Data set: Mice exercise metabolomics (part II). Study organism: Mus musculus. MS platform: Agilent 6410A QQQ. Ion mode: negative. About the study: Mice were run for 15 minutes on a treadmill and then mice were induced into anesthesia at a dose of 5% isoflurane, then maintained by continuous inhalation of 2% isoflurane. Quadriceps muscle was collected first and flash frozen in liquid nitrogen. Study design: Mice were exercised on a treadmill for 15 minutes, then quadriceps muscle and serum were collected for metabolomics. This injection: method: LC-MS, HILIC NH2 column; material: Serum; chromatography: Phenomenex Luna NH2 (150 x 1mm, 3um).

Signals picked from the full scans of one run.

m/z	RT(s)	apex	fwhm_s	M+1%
700.529	157	1.9e4	8	42
714.511	157	1.4e4	8	44
716.523	157	1.2e4	8	45
789.610	168	4.4e3	7	-
737.592	169	9.5e3	10	-
779.602	169	4.6e3	12	54
777.570	169	4.0e3	20	66
825.604	171	9.5e3	8	66
819.531	172	8.2e3	6	53
253.093	173	7.3e3	33	-
193.071	174	7.6e3	34	-
783.559	175	6.3e3	7	47
464.314	175	6.0e3	8	31
207.070	177	1.2e4	325	-
462.300	177	6.8e3	8	31
480.310	178	3.0e4	8	28
473.283	178	6.5e3	7	32
821.537	178	6.3e3	7	53
524.279	179	8.3e4	8	30
890.637	179	8.2e3	10	49
582.238	179	4.2e3	8	31
436.284	180	1.2e4	7	25
888.624	180	9.6e3	10	54
500.279	180	8.9e3	9	31
478.294	181	9.8e3	8	28
793.520	181	5.8e3	7	-
421.228	182	1.0e5	8	23
465.305	182	5.8e3	7	36
795.526	182	5.0e3	9	-
476.279	183	5.3e3	10	30
773.535	184	3.1e4	9	-
452.279	184	1.7e4	10	24
771.519	184	1.1e4	10	-
769.507	184	5.9e3	11	-
761.535	184	4.3e3	11	-
747.519	186	2.4e5	10	43
745.503	186	3.2e4	9	-
805.479	187	4.8e3	9	-
721.502	188	1.9e4	10	45
719.487	188	8.1e3	10	47
243.063	189	8.9e3	33	14
293.180	190	2.1e4	8	18
353.204	192	4.6e3	8	23
279.039	193	1.9e4	30	12
279.164	193	1.7e4	8	15
309.175	193	6.8e3	8	16
339.200	195	2.2e4	9	23
247.041	196	4.6e3	52	-
367.359	197	4.1e3	10	29
265.148	198	4.9e4	9	14
569.255	199	4.2e3	10	46
325.185	200	1.4e5	10	19
248.973	202	7.0e3	51	-
215.033	204	5.9e4	63	8
311.169	205	1.6e5	10	18
183.012	205	4.9e3	15	-
239.068	208	6.0e3	9	-
337.311	209	6.2e3	12	24
297.153	210	4.3e4	11	19
311.294	211	8.0e3	10	23
499.364	214	5.4e3	14	37
355.266	214	4.3e3	11	32
309.280	217	2.8e4	12	23
297.280	217	4.4e3	11	-
331.264	218	2.0e4	13	25
913.574	218	1.7e4	19	-
363.210	220	1.1e4	14	27
327.234	221	3.1e5	15	23
909.551	221	1.8e5	18	52
911.564	221	9.5e4	18	43
914.580	221	6.4e3	17	-
365.216	221	5.3e3	15	24
329.248	222	8.8e4	15	22
907.534	223	8.5e3	18	56
885.552	224	8.3e5	17	51
307.264	224	1.5e4	16	23
283.265	225	3.6e5	16	19
883.534	228	5.1e4	16	49
305.248	228	3.7e4	14	22
943.509	228	5.0e3	38	-
871.536	228	4.1e3	16	54
303.234	229	2.0e5	11	21
881.519	229	1.9e4	15	53
89.026	229	6.4e3	42	-
281.250	230	8.8e5	11	18
339.209	230	5.3e3	14	22
269.249	231	1.9e4	12	20
317.227	231	4.9e3	13	23
301.218	232	3.9e4	11	21
861.550	232	3.6e4	12	49
857.519	232	3.1e4	12	52
859.532	233	1.7e4	12	46
837.549	234	2.6e4	11	43
279.234	235	4.8e5	13	18
835.535	235	3.8e4	11	49
833.519	236	1.9e4	12	50
267.233	236	1.1e4	12	21
351.221	237	5.9e3	14	31
255.234	238	1.1e6	13	17
119.036	238	5.7e3	72	-
435.297	238	4.6e3	12	25
809.519	239	8.6e3	14	50
277.218	240	2.6e4	14	19
89.032	243	4.8e3	4	7
253.218	244	9.6e4	16	18
310.127	247	2.6e4	19	13
241.218	247	1.7e4	16	17
366.109	247	7.4e3	22	-
368.111	247	5.3e3	21	-
297.244	247	4.5e3	20	27
367.106	250	3.1e4	22	-
251.202	250	4.2e3	17	20
227.202	257	3.5e4	18	17
157.037	257	5.4e3	35	-
897.316	257	4.3e3	72	37
509.288	259	4.2e3	21	-
166.038	260	1.0e4	61	-
239.128	260	6.5e3	18	-
168.036	270	4.0e3	60	-
89.044	279	7.7e3	55	-
131.065	282	1.3e4	52	-
261.132	282	5.9e3	50	-
297.109	282	4.2e3	43	-
199.171	283	6.0e3	21	19
88.041	284	1.8e5	61	-
130.063	286	2.2e5	62	-
283.114	286	1.7e4	63	14
690.316	287	6.0e3	45	-
299.091	289	5.1e3	62	-
472.178	293	8.4e3	57	-
112.052	293	6.7e3	64	-
116.073	298	1.6e4	43	-
291.168	301	8.1e3	33	-
895.318	302	5.1e3	73	37
188.021	304	6.4e3	91	10
293.176	308	1.8e4	21	19
114.057	313	1.3e4	36	-
196.075	315	5.3e3	37	12
164.072	316	3.3e4	29	12
203.083	317	1.3e4	24	-
179.057	317	1.0e4	48	12
146.083	318	8.3e3	38	11
171.140	322	5.9e3	29	13
242.081	326	6.3e3	40	-
292.073	329	7.0e3	43	-
148.045	330	9.7e3	35	-
139.008	334	7.6e3	18	-
377.086	335	3.6e4	53	18
316.117	336	4.2e3	38	-
379.085	338	1.4e4	49	-
872.638	338	4.6e3	28	58
882.528	347	1.2e4	23	54
880.514	348	1.5e4	23	-
157.125	350	3.0e4	28	11
848.545	350	6.4e3	23	54
881.517	351	8.9e3	23	-
135.032	354	1.8e4	40	8
818.536	355	4.3e3	23	47
839.561	356	6.5e3	28	-
212.003	357	4.2e3	17	11
856.511	359	4.8e3	28	54
838.555	360	1.8e4	26	-
834.531	361	5.0e5	26	51
837.546	364	4.0e4	27	-
892.488	366	4.7e3	33	-
832.514	369	1.9e4	16	49
810.530	371	3.9e4	15	49
820.516	372	7.0e3	14	55
830.498	373	7.5e3	13	47
812.544	374	2.5e4	14	44
791.518	374	4.7e3	10	44
130.055	376	2.2e4	48	-
806.499	378	7.5e4	14	48
599.321	379	2.4e4	14	31
143.109	380	7.5e3	16	12
788.545	382	1.1e5	15	44
786.530	385	5.1e4	13	47
848.544	389	2.1e4	13	52
619.289	389	1.7e4	13	33
247.042	391	1.5e4	34	-
171.103	392	4.5e3	12	-
760.513	395	9.9e3	13	43
824.544	395	4.5e3	13	55
249.038	396	6.5e3	35	-
329.191	397	1.7e4	11	19
243.046	399	6.5e3	11	19
261.058	403	4.7e3	32	16
129.093	409	5.0e3	11	-
145.088	410	7.3e3	10	-
61.990	417	4.3e3	10	-
175.044	424	1.5e4	320	-
321.096	427	8.5e3	10	17
248.973	427	6.3e3	228	-
182.014	428	8.5e4	10	6
267.074	429	3.1e4	51	-
149.988	429	7.6e3	11	-
303.051	431	6.3e3	49	-
268.077	433	4.2e3	48	-
173.094	435	5.7e3	66	14
115.077	436	8.4e3	10	10
139.985	441	5.0e3	19	-
483.116	446	4.9e3	37	-
242.176	449	4.1e4	12	15
278.152	450	5.4e3	12	20
181.070	451	5.4e3	26	-
180.067	454	4.6e4	26	-
539.138	454	1.2e4	85	-
541.137	455	4.7e3	83	-
261.057	459	4.3e3	53	-
247.041	462	1.8e4	44	13
181.967	467	5.9e3	10	-
286.978	472	6.6e3	18	11
271.004	473	2.7e4	17	8
521.033	474	1.4e4	18	16
646.047	476	5.0e3	21	18
537.006	476	4.1e3	19	16
628.175	478	1.2e4	54	26
771.062	478	1.1e4	19	-
1146.106	481	4.7e3	48	-
1021.091	483	6.0e3	49	32
771.478	484	6.5e3	24	95
117.056	485	9.3e3	11	-
877.094	494	1.6e4	32	-
627.064	494	4.2e3	34	-
251.019	495	2.5e4	32	-
1063.115	495	1.2e4	26	92
874.096	496	1.9e5	32	27
1125.124	496	4.4e4	28	93
374.036	496	2.0e4	37	13
79.958	496	1.8e4	30	-
1002.109	496	9.1e3	30	76
760.485	496	4.3e3	21	88
499.051	497	2.2e5	37	14
751.078	497	4.8e4	35	-
1124.624	497	1.5e4	28	101
1062.117	497	1.3e4	26	169
936.601	497	7.5e3	27	57
124.007	498	2.9e6	30	3
249.022	498	2.5e5	33	7
1061.616	498	2.1e4	25	104
761.491	498	3.9e3	33	-
624.066	499	8.8e4	36	18
1124.125	499	7.9e4	27	-
1186.630	499	2.2e4	26	117
1187.131	499	1.5e4	27	177
878.090	499	1.1e4	32	26
753.076	499	7.5e3	33	-
937.600	499	6.6e3	27	48
749.080	500	1.6e5	34	20
999.110	500	8.1e4	29	30
1189.628	500	5.7e3	28	38
747.478	501	1.7e4	25	96
752.079	502	1.0e4	36	-
503.046	502	4.5e3	37	12
734.469	505	4.9e3	22	-
748.483	507	1.8e4	32	-
735.476	510	5.8e3	30	88
749.490	512	9.2e3	29	-
166.017	513	1.8e4	10	7
896.077	514	8.7e3	27	-
131.082	517	1.1e4	24	-
118.050	518	6.5e3	21	-
537.006	519	4.1e3	27	16
152.002	520	1.4e4	12	6
196.028	521	2.5e4	12	8
174.088	521	1.1e4	25	-
736.484	521	6.7e3	35	81
271.004	522	2.5e4	33	-
723.478	523	1.5e4	31	-
178.018	523	8.1e3	13	9
980.016	526	5.5e4	377	21
723.979	526	1.4e4	29	-
966.001	526	5.8e3	358	-
286.977	528	6.1e3	35	-
737.492	530	5.6e3	38	82
127.052	534	1.8e4	25	-
128.038	534	5.9e3	25	-
710.470	534	4.1e3	28	92
145.062	536	2.0e5	24	6
292.059	536	4.4e3	22	14
724.484	537	1.7e4	35	75
711.476	539	5.5e3	27	-
966.001	541	5.0e3	62	39
261.135	543	1.7e4	20	16
711.979	543	4.4e3	28	-
203.022	544	4.0e3	27	-
725.994	545	6.5e3	39	56
181.966	545	4.9e3	41	-
249.032	547	5.9e3	10	-
725.492	548	1.1e4	40	34
712.485	551	4.0e3	28	70
248.973	556	5.8e3	300	-
524.300	567	4.8e3	11	28
249.038	568	9.8e3	23	13
261.057	570	6.3e3	30	-
568.268	572	8.0e3	11	31
980.016	573	5.0e4	63	-
247.042	573	2.4e4	30	-
283.087	578	4.8e3	13	-
154.063	579	5.3e4	20	8
208.937	580	4.3e3	7	-
202.055	581	8.7e3	11	-
247.119	581	7.8e3	9	14
202.053	582	7.8e3	11	13
131.048	583	2.0e4	16	7
309.084	584	4.2e3	10	-
270.978	585	7.6e3	14	19
298.990	585	7.3e3	13	-
114.025	587	6.2e3	26	-
288.987	587	5.5e3	12	16
221.013	590	3.4e4	23	12
187.043	594	5.1e5	25	7
148.990	594	4.6e3	23	10
115.022	595	2.2e4	25	5
186.046	597	1.1e5	25	-
189.047	597	8.2e3	25	-
214.048	597	4.8e3	19	-
201.039	600	1.9e4	15	9
293.034	601	2.6e4	14	16
313.048	601	4.9e3	26	15
89.025	601	4.8e3	22	-
1010.028	602	2.2e4	16	24
517.193	605	1.4e4	16	23
351.129	605	1.1e4	15	18
779.297	605	6.0e3	15	40
479.237	607	1.6e5	13	24
166.099	607	1.3e4	19	-
239.116	608	9.2e5	19	12
501.220	608	1.4e5	16	24
763.324	609	3.2e4	15	37
168.078	609	2.6e4	19	10
195.125	609	1.5e4	19	13
386.112	610	4.0e3	25	-
1025.429	611	7.8e3	15	55
321.118	614	6.2e3	18	-
297.074	615	5.1e4	33	14
559.178	615	1.5e4	23	23
821.283	615	4.8e3	19	-
261.097	616	6.2e3	22	-
355.033	618	8.4e3	29	-
617.137	618	4.1e3	16	27
232.071	618	4.0e3	26	-
357.031	621	6.2e3	24	-
255.234	621	5.2e3	216	-
218.104	622	5.7e4	11	12
254.081	623	5.1e3	10	-
128.036	630	1.5e4	10	-
247.042	632	6.1e3	38	-
146.047	645	5.8e3	10	14
141.018	652	2.0e4	95	-
59.015	654	5.4e3	90	-
343.014	664	7.5e3	26	-
285.056	665	1.9e4	20	12
284.061	665	6.9e3	21	-
225.100	666	6.2e5	16	11
531.146	666	2.1e4	14	23
969.365	666	4.9e3	8	47
473.188	667	8.7e4	12	23
247.081	667	2.6e4	17	11
451.205	667	2.1e4	12	26
154.063	667	1.8e4	17	10
721.276	667	1.8e4	10	33
181.110	667	1.5e4	18	-
307.102	667	1.3e4	14	15
779.235	667	7.9e3	12	38
283.058	668	5.9e4	21	-
305.040	668	7.5e3	19	13
589.105	668	7.1e3	15	27
341.017	672	1.1e4	25	-
247.047	690	7.2e3	9	-
135.031	695	8.2e3	21	-
207.071	706	4.9e3	166	-
203.104	707	4.9e3	10	14
245.043	710	5.4e3	12	-
697.489	713	5.2e3	11	41
179.057	713	4.0e3	15	13
286.061	722	5.6e3	14	-
673.481	728	4.5e3	15	44
151.027	731	4.3e4	16	8
669.459	733	1.6e4	10	42
197.809	739	4.6e3	143	-
655.442	742	5.8e3	10	37
145.099	745	5.0e3	40	-
195.051	746	7.8e3	10	8
290.088	746	5.6e3	10	-
247.042	751	1.3e4	103	-
249.038	755	5.7e3	100	-
172.959	765	4.4e3	132	-
210.933	767	4.4e3	84	-
208.935	777	8.6e3	95	-
286.912	782	5.1e3	67	-
232.925	785	7.7e3	83	-
132.032	792	7.5e4	9	5
189.991	793	4.5e3	8	-
167.022	797	2.0e4	10	-
168.029	801	9.3e3	10	8
204.006	801	8.5e3	10	10
315.082	801	8.0e3	7	16
146.047	802	2.5e5	8	6
128.036	802	2.6e4	8	7
